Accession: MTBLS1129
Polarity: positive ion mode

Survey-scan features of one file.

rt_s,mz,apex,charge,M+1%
636,718.568,6.0e4,-,-
636,391.779,5.6e4,2,63
636,464.748,5.5e4,2,46
636,506.357,5.3e4,1,29
636,706.579,5.1e4,-,-
636,392.782,5.0e4,-,-
637,772.612,1.6e5,1,38
637,813.685,1.1e5,-,-
637,141.984,9.0e4,-,-
637,139.989,2.3e5,-,-
637,98.962,4.8e4,-,-
638,137.988,8.5e4,1,13
638,96.961,6.3e4,-,-
638,124.087,6.2e4,-,-
638,172.957,4.8e4,-,-
639,142.977,5.5e4,-,-
639,230.141,4.8e4,-,-
640,128.952,2.2e5,-,-
641,158.961,1.0e5,-,-
642,130.969,3.4e5,-,-
642,125.987,2.8e5,-,-
642,97.992,8.7e4,-,-
656,113.964,4.3e5,1,3
657,154.991,8.5e4,-,-
660,214.917,1.2e6,-,-
660,84.958,1.0e6,-,-
660,232.927,1.1e5,-,-
660,298.041,9.2e4,-,-
660,279.093,6.7e4,-,-
660,141.959,3.6e5,-,-
660,182.985,5.5e4,-,-
690,214.917,1.1e6,1,4
690,84.958,1.1e6,1,1
690,474.835,2.3e5,-,-
690,344.875,2.0e5,-,-
690,298.041,1.2e5,1,13
690,232.927,1.0e5,-,-
690,279.093,6.8e4,-,-
